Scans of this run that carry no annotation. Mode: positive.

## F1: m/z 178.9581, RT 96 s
strong (>30%): 101.002
medium (5-30%): 162.973 117.003 158.959 146.008 132.006 98.993 134.959 77.093 116.004 125.010 161.101 140.009 143.034 172.986 103.003 150.022 176.970 149.082 147.003 95.970 140.955

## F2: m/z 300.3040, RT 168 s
strong (>30%): 162.972 140.142 240.986 283.201 291.757 158.104 239.237 258.299 298.162 180.987 181.876 223.135 283.174 147.954 219.925 109.103 212.981 257.258 265.905 140.171 145.018 173.134

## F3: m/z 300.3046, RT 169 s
strong (>30%): 263.734 162.970 283.202 241.994 285.178 239.235 240.983 181.099 164.982 246.222 115.075 257.985 223.951 237.158 245.143 131.084 241.155 255.115 285.208 62.977 99.040 159.963

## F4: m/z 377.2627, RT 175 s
strong (>30%): 375.215
medium (5-30%): 357.203 294.003 355.997 272.149 308.105 267.280 375.174 145.102 209.116 348.187 125.061 316.201 162.975 212.027 244.023 337.071 175.106 272.826 333.210 337.970 158.952

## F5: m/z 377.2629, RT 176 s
strong (>30%): 375.213
medium (5-30%): 357.166 375.181 301.149 337.185 157.098 248.102 159.109 254.030 357.206 333.163 147.043 228.067 247.999 329.097 214.131 339.190 345.173 158.961 267.873 321.141 209.109

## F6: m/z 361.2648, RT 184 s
strong (>30%): 359.219
medium (5-30%): 359.181 329.179 179.100 273.149 286.303 357.103 314.132 207.177 303.167 227.785 324.235 161.134 180.985 321.208 133.063 215.122 305.172 342.206 358.204 189.094 352.676

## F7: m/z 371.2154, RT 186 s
strong (>30%): 355.185 107.082 369.261 203.144 330.694 173.137 295.140 306.222 141.087 219.177 278.163 139.109 274.145 331.237 368.177 191.143 241.203 288.130 305.213 333.148 278.050 313.177

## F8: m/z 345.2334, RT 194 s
strong (>30%): 343.220 343.189 136.045 161.063 189.085 183.071 328.203 239.159 256.147
medium (5-30%): 242.236 322.032 163.074 240.237 247.029 144.954 249.148 343.143 269.073 201.075 121.066 133.104 185.098

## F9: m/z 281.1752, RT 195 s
strong (>30%): 258.078 240.065 203.102 116.972 255.053 242.076 163.110 201.079 253.188 256.077 151.020 182.915 279.192
medium (5-30%): 168.075 259.104 260.114 261.187 139.109 167.111 179.108 203.184 145.098

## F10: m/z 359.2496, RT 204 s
strong (>30%): 357.202
medium (5-30%): 342.213 180.052 218.130 270.151 297.191 317.176 298.868 219.095 155.079 356.937 159.082 338.787 248.900 129.022 315.185 343.187 183.068 194.084 132.909 158.949 281.151

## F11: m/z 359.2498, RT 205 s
strong (>30%): 357.202
medium (5-30%): 257.195 198.080 288.056 331.227 295.199 342.198 297.188 297.144 149.060 281.185 327.158 355.169 123.040 263.165 301.181 357.245 289.212 341.205 275.023 278.944 312.206

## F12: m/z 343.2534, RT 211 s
strong (>30%): 341.210
medium (5-30%): 205.979 328.704 175.146 278.991 283.171 315.124 295.213 341.174 245.150 246.861 325.229 327.196 145.103 192.770 203.144 341.132 233.111 190.097 277.182 300.184 152.042

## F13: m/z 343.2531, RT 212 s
strong (>30%): 341.210 341.170
medium (5-30%): 327.196 279.906 173.135 163.072 176.119 189.088 241.089 296.192 301.140 249.161 304.676 305.319 313.181 121.101 277.186 232.835 133.985 244.932 260.150 237.145

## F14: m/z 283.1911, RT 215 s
strong (>30%): 281.155 127.115 258.897 272.081 191.055 251.920 240.066 189.168 238.944 227.142 97.966 165.004 229.196 215.193 209.129 202.147 171.135 139.034 144.024 199.148 209.219 204.969

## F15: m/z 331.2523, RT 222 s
strong (>30%): 329.206
medium (5-30%): 143.089 273.145 171.948 260.136 300.922 255.159 238.156 121.099 185.112 161.134 243.175 135.086 258.160 215.110 328.094 250.941 93.067 191.173 213.156 255.052 135.125

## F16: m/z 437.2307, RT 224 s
strong (>30%): 357.196 434.293 359.214 341.915 374.263 341.219 174.095 159.972 267.060 276.080 329.210 127.115 288.919 175.146 358.251 299.165 223.092 357.107 357.231 435.215 243.949 393.868

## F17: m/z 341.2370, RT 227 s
strong (>30%): 339.198 300.201 321.193 339.264 259.175 305.006 149.014 291.199 299.196 107.085 326.187 276.087 319.206 303.229 281.148 264.953 189.083 222.872 279.090 314.902 190.953 208.057

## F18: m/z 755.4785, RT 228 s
strong (>30%): 437.192 438.196
medium (5-30%): 341.208 439.199
weak (<5%): 380.777 285.183 251.029 344.221 441.303 386.079 454.161 581.356 201.087 290.032 269.893 340.158 190.807 310.998 342.207 359.223 436.153 341.256

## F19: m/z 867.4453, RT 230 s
strong (>30%): 453.168
medium (5-30%): 454.171 437.194 727.826 323.179 809.556 162.950 508.033 453.247 455.177 454.124 530.078 629.055 820.765 359.227 818.674 597.166 285.149
weak (<5%): 226.949 300.991 325.099 435.833

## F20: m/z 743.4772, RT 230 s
strong (>30%): 437.191
medium (5-30%): 438.192 439.199 657.242 158.966 329.155 200.955 147.039 327.188 375.218 456.213 547.150 402.096 437.946 424.243 602.751 666.734 692.660 463.017 606.808 671.819 496.846

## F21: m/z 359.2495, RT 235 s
strong (>30%): 357.200 341.214 327.194 342.209 301.176 283.166 287.158 215.102 357.138
medium (5-30%): 324.214 217.117 213.122 321.230 288.152 162.983 285.178 312.214 149.059 297.175 315.199 338.214 339.197

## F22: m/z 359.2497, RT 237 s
strong (>30%): 327.192 357.205
medium (5-30%): 299.167 341.205 244.145 321.137 283.164 285.189 326.191 328.196 311.219 288.927 270.230 341.140 231.128 284.173 342.221 289.924 327.234 341.246 162.070 158.957

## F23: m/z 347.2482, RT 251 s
strong (>30%): 257.148 217.116 345.196 258.150 299.197
medium (5-30%): 345.143 312.199 273.192 176.080 153.086 165.090 305.172 272.883 268.111 308.257 139.890 313.181 135.081 330.214 147.123 152.091 259.159

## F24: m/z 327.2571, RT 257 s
strong (>30%): 325.209 289.179 153.091 267.200 288.936 229.193 277.186 285.275 325.151 267.268 286.281 303.930 248.903 257.097 269.220 261.068 224.918 280.912 173.130 267.245 230.947

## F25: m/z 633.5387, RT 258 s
strong (>30%): 327.228
medium (5-30%): 327.190 329.243 328.239 256.160 217.053 237.043 331.260 331.311 338.180 282.920 506.927 275.073 285.143 311.203 327.302 486.862 498.904 226.946 352.878 305.997 371.220

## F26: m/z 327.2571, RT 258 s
strong (>30%): 325.214 286.280 246.911 270.070 298.914 325.179 189.086 259.945 163.146 260.985 309.169 217.153 219.089 267.054 284.898 159.115 285.278 259.864 261.094 270.224 183.055 287.250

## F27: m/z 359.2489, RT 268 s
strong (>30%): 149.055 357.206 341.208 327.195 315.200 216.145 228.185 314.225 342.214 284.171 285.186 299.200
medium (5-30%): 190.094 313.210 299.161 209.150 231.141 263.127 258.193 214.152 275.152 156.090

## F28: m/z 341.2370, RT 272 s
strong (>30%): 339.192
medium (5-30%): 257.155 206.093 142.077 338.667 294.963 323.190 229.160 240.234 243.213 283.074 245.075 153.089 339.154 205.080 253.159 324.210 219.095 259.082 313.206 319.989 335.073

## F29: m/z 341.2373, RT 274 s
strong (>30%): 339.192
medium (5-30%): 257.151 297.910 259.207 339.246 339.279 141.029 339.316 275.162 214.175 327.201 206.096 215.032 161.129 203.142 315.224 262.969 273.152 323.200 302.142 161.966 293.193

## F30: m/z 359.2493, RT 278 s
strong (>30%): 341.208 257.152
medium (5-30%): 342.212 258.153 357.198
weak (<5%): 229.154 343.217 314.219 163.107 174.101 257.193 159.077 327.195 259.157 230.156 275.160 217.122

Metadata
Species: Cyanobacteria
MS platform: maXis
Preparation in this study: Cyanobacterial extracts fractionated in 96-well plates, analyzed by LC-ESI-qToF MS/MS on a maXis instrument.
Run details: method: LC-ESI-qToF MS/MS, maXis
Dataset: Cyanobacteria
